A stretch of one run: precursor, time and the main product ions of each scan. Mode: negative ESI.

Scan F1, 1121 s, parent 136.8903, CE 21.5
peak_mz = 51.078 75.884 93.033 93.044 108.021 112.049 136.890
norm. int. = 2 2 16 3 2 2 100

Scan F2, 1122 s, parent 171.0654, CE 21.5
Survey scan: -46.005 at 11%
peak_mz = 52.991 71.014 71.019 94.992 109.064 111.080 115.912 127.075 127.111 171.065
norm. int. = 5 15 12 4 10 8 5 100 13 36

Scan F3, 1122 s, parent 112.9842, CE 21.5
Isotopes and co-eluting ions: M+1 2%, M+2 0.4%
peak_mz = 68.994 112.984
norm. int. = 100 10

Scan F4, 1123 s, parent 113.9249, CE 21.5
peak_mz = 59.049 68.994 69.998 70.069 97.930 113.925
norm. int. = 3 75 63 12 11 100

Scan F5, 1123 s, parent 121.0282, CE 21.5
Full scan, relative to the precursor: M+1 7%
peak_mz = 60.005 94.028 97.109 108.128 114.883 121.028
norm. int. = 2 6 2 2 2 100

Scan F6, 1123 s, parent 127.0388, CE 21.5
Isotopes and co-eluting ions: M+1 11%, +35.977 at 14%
peak_mz = 63.944 65.934 70.105 83.049 86.973 127.039
norm. int. = 10 11 100 45 12 25

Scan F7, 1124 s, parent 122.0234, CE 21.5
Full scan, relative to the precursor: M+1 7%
peak_mz = 83.052 94.028 99.951 122.023
norm. int. = 4 38 4 100

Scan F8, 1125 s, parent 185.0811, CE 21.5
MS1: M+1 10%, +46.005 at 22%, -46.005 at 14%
peak_mz = 70.045 70.049 97.064 123.080 125.096 126.084 127.888 138.889 139.889 140.899 140.909 141.091 141.903 156.894 185.081
norm. int. = 28 20 7 14 21 5 11 7 10 64 10 75 8 100 59

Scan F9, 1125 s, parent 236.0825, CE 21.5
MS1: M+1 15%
peak_mz = 56.009 91.930 103.919 103.930 112.984 145.930 174.009 176.025 178.040 192.057 194.033 203.940 204.941 236.082
norm. int. = 8 23 23 8 7 12 16 81 100 7 8 15 10 23

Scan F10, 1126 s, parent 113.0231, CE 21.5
peak_mz = 68.994
norm. int. = 100

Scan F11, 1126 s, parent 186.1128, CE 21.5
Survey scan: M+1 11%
peak_mz = 120.950 125.096 127.888 139.888 141.877 141.903 142.095 142.897 158.892 186.113
norm. int. = 2 59 3 4 2 3 3 10 16 100

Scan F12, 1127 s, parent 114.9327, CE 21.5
peak_mz = 68.994 71.012 71.049 97.930 99.924 114.933
norm. int. = 24 2 1 12 67 100

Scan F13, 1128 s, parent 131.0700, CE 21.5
peak_mz = 69.033 85.064 86.077 87.044 99.924 113.023 113.925 131.070
norm. int. = 6 20 5 68 40 13 100 41

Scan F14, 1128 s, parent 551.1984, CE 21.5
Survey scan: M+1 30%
peak_mz = 68.994 70.262 70.266 112.984
norm. int. = 12 6 11 100

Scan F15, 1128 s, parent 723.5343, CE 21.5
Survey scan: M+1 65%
peak_mz = 71.070 71.075 71.078 100.932 115.919 158.974 578.321
norm. int. = 7 5 4 19 40 100 3

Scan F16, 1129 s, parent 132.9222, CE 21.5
peak_mz = 100.932 115.919 116.919 132.922
norm. int. = 8 100 5 20

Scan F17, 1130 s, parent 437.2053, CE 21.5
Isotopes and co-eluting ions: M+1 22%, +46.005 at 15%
peak_mz = 54.943 68.994 71.055 112.984 264.080 384.212
norm. int. = 3 7 3 100 3 3

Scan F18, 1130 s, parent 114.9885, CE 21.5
peak_mz = 68.994 97.930 99.924
norm. int. = 17 11 100

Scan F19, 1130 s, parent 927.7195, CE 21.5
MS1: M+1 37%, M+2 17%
peak_mz = 73.937 241.218 284.303 288.292 331.163 438.261 696.897 709.552 877.303
norm. int. = 2 16 3 50 2 4 2 100 3

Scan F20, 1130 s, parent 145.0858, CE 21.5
peak_mz = 71.072 83.049 99.080 99.924 100.932 101.059 101.932 115.919 116.919 116.927 145.086
norm. int. = 3 6 2 4 54 3 6 100 12 3 4

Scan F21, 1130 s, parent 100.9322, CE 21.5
peak_mz = 99.924 100.899 100.925 100.932
norm. int. = 34 1 31 100

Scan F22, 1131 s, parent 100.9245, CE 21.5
peak_mz = 99.924 100.902 100.925 100.932 101.023
norm. int. = 32 1 32 100 1

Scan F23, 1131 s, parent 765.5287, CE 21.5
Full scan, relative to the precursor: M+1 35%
peak_mz = 68.994 112.984 651.536
norm. int. = 12 100 6

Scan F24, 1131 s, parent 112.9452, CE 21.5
peak_mz = 68.994
norm. int. = 100

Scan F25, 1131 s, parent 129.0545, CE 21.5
peak_mz = 85.028 99.924 101.023 129.054
norm. int. = 100 59 46 36

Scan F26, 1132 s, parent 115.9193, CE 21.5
peak_mz = 99.924 115.919
norm. int. = 12 100

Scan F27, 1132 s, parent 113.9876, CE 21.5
peak_mz = 57.033 68.994 69.998 97.930 113.988
norm. int. = 3 100 84 22 19

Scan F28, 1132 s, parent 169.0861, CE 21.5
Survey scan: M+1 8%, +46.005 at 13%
peak_mz = 71.049 97.064 123.079 125.059 125.096 169.086
norm. int. = 8 3 3 7 100 38

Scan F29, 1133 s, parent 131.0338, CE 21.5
peak_mz = 85.064 87.044 98.937 99.925 113.925 131.034
norm. int. = 35 56 10 42 100 27

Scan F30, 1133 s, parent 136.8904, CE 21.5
peak_mz = 93.033 131.913 136.890
norm. int. = 15 2 100

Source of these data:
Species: Solanum lycopersicum
Acquired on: Thermo Q Exactive Plus Orbitrap
Extract: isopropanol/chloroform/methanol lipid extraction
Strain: Moneymaker
Material: roots
Method: C30 reversed phase, negative mode
Treatment: control (no waterlogging)
This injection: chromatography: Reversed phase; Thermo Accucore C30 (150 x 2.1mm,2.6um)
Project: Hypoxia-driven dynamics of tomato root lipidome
